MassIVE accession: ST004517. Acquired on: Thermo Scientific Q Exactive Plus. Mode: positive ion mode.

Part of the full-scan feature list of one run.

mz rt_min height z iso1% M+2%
403.7396 7.95 7.7e5 2 29 -
768.4219 7.95 6.8e5 1 47 10
375.7096 7.95 5.5e5 2 25 -
424.1899 7.96 2.5e6 1 24 -
207.1017 7.96 1.0e6 1 11 -
161.0962 7.96 5.3e5 - - -
225.1123 7.96 5.3e5 - - -
146.0601 7.98 3.7e6 1 9 -
289.1647 7.98 9.0e5 1 16 -
163.1329 7.98 5.8e5 - - -
382.2198 7.99 2.0e6 2 34 -
390.7330 7.99 9.5e5 - - -
453.2853 7.99 8.1e5 2 40 -
384.7155 8.00 1.0e6 2 36 -
334.1649 8.02 5.3e5 1 19 -
376.2015 8.04 6.3e5 2 34 -
364.2436 8.06 6.3e5 2 35 -
343.1387 8.07 3.9e6 1 16 2
388.1965 8.07 2.9e6 1 18 -
798.4687 8.07 2.2e6 1 39 11
422.2670 8.07 2.0e6 2 41 -
606.3327 8.07 1.2e6 1 27 7
365.1207 8.08 2.3e6 1 17 -
237.0757 8.08 1.7e6 1 14 -
267.1339 8.08 5.3e5 - - -
437.2903 8.11 3.5e6 2 43 -
444.2437 8.11 1.4e6 1 19 -
425.7523 8.11 7.1e5 2 35 -
428.7772 8.11 5.4e5 2 42 -
415.2414 8.12 3.3e6 1 12 6
113.9637 8.12 1.1e6 - - -
404.2328 8.14 1.7e6 2 41 -
619.3533 8.14 1.2e6 1 30 -
412.7461 8.14 7.9e5 - - -
475.2984 8.14 7.8e5 2 44 -
474.3270 8.14 5.4e5 1 21 -
406.7286 8.18 1.3e6 2 34 -
415.7429 8.19 1.3e6 - - -
398.2147 8.19 6.9e5 2 38 -
842.4949 8.22 1.4e6 1 45 12
386.2565 8.22 8.1e5 2 34 -
444.2803 8.23 2.0e6 2 38 -
459.2238 8.23 5.5e5 1 25 -
872.5418 8.24 3.7e6 1 44 15
459.3034 8.24 2.9e6 2 46 -
447.7657 8.24 7.9e5 2 33 -
650.3591 8.26 1.2e6 1 33 8
337.1759 8.27 1.7e6 1 22 -
437.2544 8.28 3.5e6 2 40 -
426.2461 8.28 1.8e6 2 42 -
434.7594 8.28 7.2e5 - - -
497.3114 8.28 6.7e5 2 51 -
88.0757 8.31 2.2e6 - - -
318.1962 8.32 1.1e6 2 29 -
253.1508 8.32 1.0e6 2 22 -
420.2274 8.32 8.0e5 2 38 -
663.3792 8.32 7.9e5 1 34 -
374.1447 8.32 5.8e5 - - -
349.2201 8.34 2.1e6 2 29 -
340.7069 8.34 1.4e6 2 31 -
428.7413 8.34 1.4e6 2 39 -
466.2934 8.36 1.9e6 2 49 -
886.5211 8.36 9.9e5 1 43 14
408.2695 8.36 8.2e5 2 40 -
518.3530 8.36 5.8e5 1 24 -
387.1648 8.39 3.2e6 1 17 3
916.5678 8.39 2.9e6 1 42 13
481.3165 8.39 2.8e6 2 43 -
432.2228 8.39 2.7e6 1 18 -
409.1468 8.39 1.6e6 1 24 -
488.2699 8.39 1.4e6 1 22 -
469.7782 8.39 7.1e5 2 52 -
237.0755 8.39 5.9e5 1 15 -
519.3243 8.40 7.5e5 2 48 -
364.2435 8.40 5.4e5 2 38 -
459.7690 8.42 1.5e6 1 9 -
448.2591 8.43 1.3e6 2 46 -
456.7721 8.43 6.1e5 - - -
227.1279 8.44 7.4e5 - - -
252.1431 8.46 1.0e6 2 26 -
400.2904 8.46 6.3e5 1 20 -
459.2674 8.47 3.6e6 1 13 -
694.3851 8.47 9.9e5 1 34 -
450.7541 8.48 1.3e6 2 41 -
176.0706 8.48 7.9e5 - - -
442.2403 8.48 7.7e5 2 41 -
930.5471 8.48 7.1e5 1 46 17
724.4316 8.50 4.3e6 1 32 9
488.3064 8.50 1.3e6 2 59 -
362.7197 8.51 3.6e6 2 38 -
503.3295 8.51 1.9e6 2 54 -
340.2091 8.51 1.8e6 2 32 -
960.5938 8.51 1.6e6 1 44 16
354.2065 8.51 7.7e5 2 33 -
430.2825 8.51 7.4e5 2 42 -
491.7911 8.51 6.0e5 2 54 -
541.3371 8.52 6.8e5 2 59 -
218.2115 8.54 2.9e6 1 11 -
466.2571 8.54 5.5e5 2 44 -
470.2718 8.55 1.3e6 2 51 -
481.2804 8.56 3.6e6 2 48 -
174.1852 8.56 6.4e5 - - -
562.3791 8.56 5.4e5 1 20 -
386.2564 8.58 6.8e5 2 38 -
127.0154 8.59 3.5e6 - - -
228.1360 8.59 1.8e6 1 8 -
205.0601 8.59 7.2e5 - - -
418.1705 8.61 8.6e5 1 20 -
1004.6205 8.63 2.3e6 1 49 17
525.3430 8.63 2.0e6 2 63 -
472.7671 8.63 1.6e6 2 48 -
510.3196 8.63 1.3e6 2 52 -
738.4111 8.63 9.2e5 1 34 -
464.2532 8.63 8.1e5 2 49 -
563.3505 8.63 6.5e5 2 53 -
974.5733 8.63 6.3e5 - - -
431.1911 8.64 2.3e6 1 22 5
476.2489 8.64 1.4e6 1 16 -
532.2961 8.64 1.3e6 1 28 -
378.2227 8.64 1.2e6 2 39 -
453.1729 8.64 6.7e5 1 19 -
513.8045 8.64 6.7e5 2 59 -
452.2957 8.64 5.7e5 2 39 -
237.0753 8.64 5.7e5 - - -
384.7330 8.67 4.6e6 2 39 -
768.4582 8.67 2.8e6 1 39 11
362.2223 8.67 1.9e6 2 32 -
376.2198 8.67 1.2e6 2 38 -
488.2703 8.67 6.0e5 2 56 -
492.2851 8.68 1.3e6 2 49 -
408.2696 8.72 7.1e5 2 39 -
444.3165 8.72 5.7e5 1 26 -
503.2935 8.73 3.5e6 2 49 -
501.2901 8.75 4.6e6 2 54 -
468.2490 8.75 3.0e6 1 29 4
547.3561 8.75 1.8e6 2 43 -
1048.6465 8.75 1.5e6 1 54 18
494.7803 8.75 1.4e6 2 49 -
532.3331 8.75 9.0e5 2 53 -
486.2665 8.75 8.3e5 2 50 -
535.8175 8.75 6.0e5 2 62 -
585.3637 8.76 5.8e5 2 54 -
474.3087 8.77 5.9e5 2 43 -
309.2271 8.79 4.1e6 1 15 -
326.2537 8.79 1.3e6 1 18 -
514.2981 8.79 1.0e6 2 53 -
391.7225 8.79 6.6e5 2 37 -
510.2834 8.79 5.5e5 - - -
400.2359 8.80 2.0e6 2 32 -
526.3097 8.80 5.5e5 - - -
812.4842 8.82 1.8e6 1 45 10
398.2328 8.82 1.6e6 2 38 -
384.2353 8.82 1.6e6 - - -
462.1968 8.84 1.1e6 1 22 -
335.1601 8.84 1.1e6 1 21 -
467.1522 8.84 5.3e5 1 23 -
525.3066 8.85 3.4e6 2 52 -
516.7933 8.85 1.4e6 2 52 -
576.3225 8.85 1.0e6 1 29 -
508.2794 8.85 8.8e5 2 47 -
523.3033 8.87 4.2e6 2 54 -
475.2172 8.87 1.9e6 1 23 -
569.3698 8.87 1.3e6 2 52 -
1092.6731 8.87 1.1e6 1 57 20
520.2750 8.87 9.5e5 - - -
554.3480 8.87 7.9e5 2 58 -
430.2828 8.87 7.5e5 2 41 -
557.8311 8.87 5.7e5 2 65 -
536.3113 8.91 9.7e5 2 53 -
324.2381 8.91 8.6e5 1 14 -
532.2963 8.91 5.9e5 2 57 -
548.3224 8.92 6.3e5 - - -
281.1020 8.94 8.3e5 - - -
303.1704 8.95 3.6e6 1 19 -
422.2490 8.95 2.4e6 2 43 -
383.0067 8.95 1.5e6 1 16 -
413.7357 8.95 9.1e5 2 41 -
547.3196 8.96 3.2e6 2 51 -
267.1228 8.96 3.2e6 1 14 -
420.2459 8.96 1.8e6 2 40 -
379.5715 8.96 1.6e6 3 44 -
373.8960 8.96 1.2e6 3 67 -
406.2484 8.96 1.1e6 - - -
856.5106 8.96 1.1e6 1 40 12
390.9225 8.96 9.8e5 3 52 -
285.1333 8.96 7.9e5 - - -
591.3833 8.96 7.5e5 2 84 -
249.1123 8.96 7.3e5 1 12 -
1136.6995 8.96 7.2e5 1 62 -
530.2926 8.96 7.0e5 2 60 -
385.2469 8.96 6.3e5 3 61 -
545.3163 8.98 3.8e6 2 56 -
538.8064 8.98 1.2e6 2 52 -
418.2123 8.99 9.9e5 1 27 -
452.2956 8.99 5.9e5 2 44 -
558.3244 9.02 8.8e5 2 55 -
254.0847 9.03 8.3e5 1 14 -
506.2229 9.04 1.7e6 1 27 -
554.3096 9.04 6.5e5 2 43 -
569.3329 9.06 3.1e6 2 53 -
620.3487 9.06 9.1e5 1 32 -
613.3967 9.06 6.7e5 2 54 -
405.5979 9.07 4.6e6 3 58 -
394.2470 9.07 3.7e6 3 53 -
567.3298 9.07 3.3e6 2 56 -
399.9225 9.07 3.0e6 3 59 -
388.5714 9.07 2.2e6 3 54 -
519.2433 9.07 1.4e6 1 28 -
560.8198 9.07 1.2e6 2 55 -
552.3055 9.07 6.2e5 2 60 -
395.5824 9.07 5.7e5 3 51 -
442.2591 9.08 2.2e6 2 44 -
435.7490 9.08 1.1e6 2 37 -
900.5367 9.08 8.2e5 1 44 -
428.2617 9.08 7.4e5 - - -
444.2621 9.10 2.7e6 2 39 -
376.1426 9.10 1.1e6 - - -
580.3374 9.11 7.0e5 2 65 -
576.3225 9.15 5.6e5 2 53 -
604.3661 9.16 4.4e6 2 60 -
403.2468 9.16 3.8e6 3 60 -
635.4092 9.16 5.5e5 2 54 -
597.8559 9.18 4.2e6 2 58 -
591.3458 9.18 2.6e6 2 56 -
589.3427 9.18 2.4e6 2 54 -
410.2576 9.18 2.0e6 3 52 -
418.2125 9.18 1.1e6 1 27 -
398.9067 9.18 8.3e5 3 54 -
404.5822 9.18 8.3e5 3 51 -
393.2311 9.18 5.2e5 3 64 -
468.3067 9.19 1.0e6 1 24 11
582.8326 9.19 9.8e5 2 58 -
574.3191 9.19 6.2e5 2 60 -
602.3507 9.20 5.6e5 2 65 -
466.2752 9.22 2.6e6 2 45 -
464.2723 9.22 2.0e6 2 48 -
457.7619 9.22 1.0e6 2 46 -
550.2490 9.23 1.5e6 1 25 -
664.3746 9.23 7.4e5 1 32 -
496.3217 9.23 5.4e5 2 56 -
253.1509 9.24 2.0e6 2 26 -
563.2698 9.24 1.2e6 1 28 -
626.3792 9.26 3.1e6 2 64 -
184.1153 9.26 2.3e6 1 10 -
444.2941 9.26 5.3e5 3 68 -
424.9329 9.27 4.3e6 3 60 -
619.8691 9.27 3.2e6 2 59 -
611.3558 9.27 1.9e6 2 67 -
419.2576 9.27 1.8e6 3 62 -
413.5820 9.27 1.7e6 3 52 -
257.0809 9.27 1.3e6 1 15 -
407.9064 9.27 1.0e6 3 65 -
604.8455 9.27 8.8e5 2 54 -
596.3321 9.27 5.6e5 2 58 -
613.3589 9.28 2.6e6 2 53 -
422.2538 9.30 5.8e5 - - -
486.2849 9.32 1.9e6 2 56 -
414.3061 9.32 5.3e5 1 21 -
656.9052 9.34 4.7e6 2 63 -
488.2879 9.34 2.9e6 2 44 -
648.3920 9.34 2.4e6 2 64 -
458.9684 9.34 7.6e5 3 69 -
988.5887 9.34 6.2e5 - - -
635.3715 9.35 2.2e6 2 60 -
479.7748 9.35 1.2e6 2 44 -
663.3018 9.35 7.1e5 1 44 -
428.2574 9.36 2.8e6 3 56 -
433.9329 9.36 2.7e6 3 59 -
641.8819 9.36 2.5e6 2 69 -
422.5816 9.36 1.7e6 3 53 -
633.3686 9.36 1.6e6 2 63 -
626.8584 9.36 6.8e5 2 57 -
279.1802 9.38 9.3e5 1 13 -
429.5929 9.38 9.2e5 3 56 -
296.2068 9.38 6.5e5 1 14 -
436.9293 9.39 7.4e5 - - -
431.2538 9.39 5.3e5 3 64 -
594.2751 9.40 1.6e6 1 32 -
607.2954 9.40 1.1e6 1 35 -
708.4004 9.40 6.8e5 1 35 -
621.3278 9.40 6.6e5 1 37 -
589.3015 9.42 8.7e5 - - -
473.6445 9.42 7.7e5 3 65 -
678.9181 9.43 3.5e6 2 61 -
670.4046 9.43 1.9e6 2 60 -
465.9509 9.43 6.0e5 3 55 -
642.3609 9.43 5.4e5 - - -
516.8109 9.44 4.7e6 2 51 -
508.2978 9.44 2.2e6 2 47 -
442.9325 9.46 4.1e6 3 59 -
448.6080 9.46 3.6e6 3 66 -
510.3007 9.46 3.1e6 2 51 -
437.2569 9.46 2.5e6 3 64 -
663.8945 9.46 2.5e6 2 55 -
655.3811 9.46 1.3e6 2 63 -
501.7875 9.46 1.3e6 2 56 -
493.2739 9.46 5.4e5 2 43 -
657.3844 9.47 2.2e6 2 65 -
444.2679 9.47 1.7e6 3 59 -
451.6044 9.47 1.2e6 - - -
445.9291 9.47 7.9e5 3 67 -
648.8708 9.47 7.4e5 2 70 -
438.5924 9.47 6.6e5 3 43 -
495.2774 9.47 6.1e5 2 57 -
432.9168 9.47 5.6e5 3 54 -
136.0215 9.49 1.0e6 - - -
613.2991 9.49 1.0e6 1 38 -
343.1655 9.49 9.3e5 1 22 -
700.9312 9.51 2.9e6 2 70 -
679.3971 9.51 1.6e6 2 69 -
692.4180 9.51 1.6e6 2 72 -
480.6263 9.51 7.6e5 3 45 -
488.3189 9.51 5.9e5 3 111 -
694.4209 9.52 3.8e6 2 66 -
685.9078 9.52 1.5e6 2 66 -
677.3943 9.52 9.3e5 2 63 -
457.6079 9.53 4.2e6 3 61 -
463.2834 9.53 3.8e6 3 63 -
451.9325 9.53 3.0e6 3 62 -
651.3214 9.53 9.8e5 1 30 -
538.8239 9.55 4.2e6 2 53 -
530.3107 9.55 2.0e6 2 56 -
458.9434 9.55 2.0e6 3 65 -
638.3011 9.55 1.4e6 1 31 -
589.3015 9.55 1.4e6 1 38 -
466.2795 9.55 1.1e6 - - -
453.2681 9.55 8.2e5 3 53 -
460.6046 9.55 7.6e5 3 75 -
354.1004 9.55 6.4e5 - - -
447.5923 9.55 6.3e5 3 63 -
385.2304 9.55 6.1e5 - - -
458.3319 9.55 5.5e5 - - -
532.3138 9.56 2.8e6 2 51 -
523.8006 9.56 9.5e5 2 56 -
502.9946 9.57 6.8e5 3 70 -
731.4576 9.59 2.8e6 2 77 -
722.9445 9.59 1.1e6 2 70 -
714.4310 9.59 6.1e5 2 68 -
472.2835 9.61 3.6e6 3 70 -
477.9589 9.61 3.6e6 3 68 -
466.6081 9.61 2.4e6 3 68 -
716.4341 9.61 2.2e6 2 69 -
707.9210 9.61 7.7e5 2 65 -
473.6187 9.63 2.3e6 3 69 -
480.9552 9.63 9.9e5 - - -
475.2801 9.63 8.4e5 3 67 -
701.4103 9.63 8.1e5 2 64 -
456.5922 9.63 5.6e5 3 60 -
560.8372 9.64 3.4e6 2 56 -
552.3236 9.64 2.0e6 2 53 -
303.0499 9.64 1.7e6 1 14 -
467.9434 9.64 8.1e5 3 69 -
462.2677 9.64 7.9e5 3 73 -
753.4705 9.65 2.5e6 2 76 -
517.6699 9.65 6.8e5 3 88 -
744.9575 9.65 6.3e5 2 80 -
554.3271 9.67 2.1e6 2 57 -
545.8134 9.67 9.2e5 2 53 -
486.9586 9.68 3.8e6 3 72 -
492.6342 9.68 3.8e6 3 69 -
738.4470 9.68 1.6e6 2 63 -
695.3477 9.68 6.9e5 1 37 -
729.9339 9.68 6.4e5 2 61 -
481.2832 9.69 3.1e6 3 65 -
682.3272 9.69 1.2e6 1 33 9
407.2434 9.69 9.8e5 2 36 -
488.2939 9.71 2.1e6 3 73 -
495.6305 9.71 9.7e5 - - -
476.9429 9.71 8.1e5 3 72 -
482.6185 9.71 7.5e5 3 72 -
471.2674 9.71 6.1e5 3 73 -
723.4231 9.71 6.1e5 2 73 -
489.9551 9.71 6.1e5 3 77 -
582.8500 9.73 3.0e6 2 62 -
574.3368 9.73 1.8e6 2 51 -
775.4833 9.73 1.7e6 2 73 -
343.1911 9.73 8.5e5 2 37 -
501.6339 9.76 4.3e6 3 71 -
507.3095 9.76 4.3e6 3 65 -
495.9585 9.76 3.1e6 3 78 -
576.3399 9.76 2.2e6 2 58 -
760.4600 9.76 1.3e6 2 70 -
567.8268 9.76 8.9e5 2 51 -
291.1702 9.76 7.1e5 1 18 -
502.9692 9.77 2.2e6 3 78 -
510.3057 9.77 9.2e5 - - -
504.6308 9.77 8.9e5 3 58 -
485.9434 9.77 5.7e5 3 73 -
497.2938 9.79 9.3e5 3 64 -
491.6181 9.79 8.7e5 3 76 -
756.4003 9.80 4.5e6 1 37 10
797.4966 9.80 1.7e6 2 73 -
539.3272 9.80 6.3e5 3 50 -
739.3737 9.80 5.8e5 1 41 -
429.2568 9.81 1.1e6 2 31 -
516.3094 9.83 3.3e6 3 81 -
521.9850 9.83 3.2e6 3 77 -
510.6339 9.83 2.5e6 3 71 -
604.8633 9.83 2.2e6 2 64 -
596.3500 9.83 1.2e6 2 64 -
